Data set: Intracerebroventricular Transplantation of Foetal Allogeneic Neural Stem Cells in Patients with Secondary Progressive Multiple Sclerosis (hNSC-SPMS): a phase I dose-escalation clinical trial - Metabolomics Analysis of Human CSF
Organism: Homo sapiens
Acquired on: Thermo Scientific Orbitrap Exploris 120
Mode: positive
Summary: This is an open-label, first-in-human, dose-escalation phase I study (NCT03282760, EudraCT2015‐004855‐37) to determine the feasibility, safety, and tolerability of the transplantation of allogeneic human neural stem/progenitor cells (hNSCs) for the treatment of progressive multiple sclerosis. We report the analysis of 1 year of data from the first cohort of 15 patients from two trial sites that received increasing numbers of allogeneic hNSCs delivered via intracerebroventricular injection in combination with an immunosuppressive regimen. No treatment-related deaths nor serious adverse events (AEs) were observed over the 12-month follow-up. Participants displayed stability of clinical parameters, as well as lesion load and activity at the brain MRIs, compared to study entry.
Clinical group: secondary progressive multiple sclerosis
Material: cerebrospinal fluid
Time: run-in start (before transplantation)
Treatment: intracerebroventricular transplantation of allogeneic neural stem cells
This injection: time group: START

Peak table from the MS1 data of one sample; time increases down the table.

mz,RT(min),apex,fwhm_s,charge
745.1539,3.71,1.3e5,2,-
124.0871,3.71,4.8e5,1,-
83.0604,3.71,3.4e5,1,-
82.0481,3.71,7.9e4,4,-
551.1655,3.72,7.2e4,2,-
641.1347,3.72,7.1e4,2,-
589.1214,3.72,6.1e4,2,-
597.2239,3.73,7.4e4,2,-
301.0585,3.73,6.9e4,1,-
81.0529,3.73,4.6e4,2,-
374.0973,3.74,9.8e4,2,-
373.0807,3.74,9.3e4,2,-
391.1089,3.74,8.8e4,3,-
805.2441,3.74,2.0e5,1,-
322.0777,3.75,2.2e5,5,-
281.0514,3.75,1.7e5,3,-
88.0758,3.75,6.6e4,21,-
704.1923,3.75,7.2e5,2,1
725.1629,3.75,4.4e5,3,1
389.1119,3.75,4.1e5,6,-
429.0888,3.75,3.4e5,5,1
248.0589,3.75,3.2e5,5,-
359.0286,3.75,1.5e5,5,-
300.0612,3.75,9.3e4,4,-
594.1578,3.75,9.2e4,2,-
355.0700,3.76,7.2e5,5,1
917.1642,3.76,7.0e5,3,-
669.1567,3.76,5.6e5,2,1
503.1079,3.76,4.5e5,5,1
766.1637,3.76,3.4e5,4,1
298.0820,3.76,2.2e5,2,-
753.1383,3.76,1.3e5,3,-
790.2464,3.76,1.3e5,4,-
751.1423,3.76,1.3e5,4,-
170.0964,3.76,9.6e4,24,-
919.1611,3.76,4.0e5,4,1
780.1916,3.76,3.5e5,2,-
872.1594,3.76,1.9e5,3,-
174.1276,3.76,1.8e5,3,-
308.0256,3.76,1.7e5,4,-
702.2131,3.76,1.4e5,2,-
261.1309,3.77,1.2e5,5,-
710.1690,3.77,9.6e4,2,-
124.0871,3.77,7.1e5,1,-
851.1723,3.77,5.3e5,3,1
765.1582,3.77,2.7e5,4,-
827.2431,3.77,2.0e5,3,-
871.1584,3.77,1.8e5,4,-
125.0711,3.77,1.1e5,2,-
918.1653,3.78,5.7e5,4,-
390.1116,3.78,1.3e5,5,-
217.1046,3.78,9.5e4,5,-
829.2442,3.78,8.9e4,1,-
541.1213,3.78,4.5e5,2,1
880.8253,3.78,2.7e5,1,-
812.8394,3.78,1.0e5,1,-
810.6004,3.78,7.8e4,1,-
319.2244,3.78,7.3e4,2,-
707.1700,3.79,5.4e5,3,1
299.0618,3.79,4.1e5,5,-
488.8725,3.79,4.0e5,1,-
676.8644,3.79,3.8e5,1,-
420.8852,3.79,3.8e5,2,-
352.8975,3.79,3.5e5,1,-
624.8478,3.79,2.9e5,1,-
760.8237,3.79,2.7e5,1,-
556.8606,3.79,2.3e5,1,-
692.8341,3.79,2.3e5,1,-
411.0938,3.79,2.1e5,3,-
218.9198,3.79,2.1e5,2,-
135.0029,3.79,1.6e5,2,-
490.8693,3.79,1.6e5,1,-
422.8824,3.79,1.6e5,1,-
354.8946,3.79,1.5e5,1,-
87.0918,3.79,1.3e5,3,-
819.2579,3.79,1.2e5,1,-
367.2455,3.79,1.1e5,2,-
321.2400,3.79,9.2e4,2,-
284.9103,3.79,7.5e4,1,-
744.8536,3.79,4.8e5,2,-
536.1652,3.79,3.8e5,2,1
84.0809,3.79,2.5e5,1,-
948.8152,3.79,2.4e5,1,-
105.0425,3.79,1.8e5,3,-
481.8728,3.79,1.8e5,1,-
100.0759,3.79,1.6e5,1,-
818.2566,3.79,1.3e5,2,-
590.2675,3.79,1.3e5,1,-
79.0291,3.79,1.2e5,4,-
188.0921,3.79,7.2e4,3,-
88.1122,3.79,5.0e5,2,-
69.0447,3.79,4.2e5,3,-
213.1418,3.79,3.6e5,2,-
116.1435,3.79,3.3e5,1,-
535.1705,3.79,3.0e5,5,-
165.1135,3.79,3.0e5,1,-
130.1591,3.79,2.5e5,4,-
118.1228,3.79,2.5e5,1,-
413.8852,3.79,2.3e5,1,-
153.1386,3.79,2.2e5,1,-
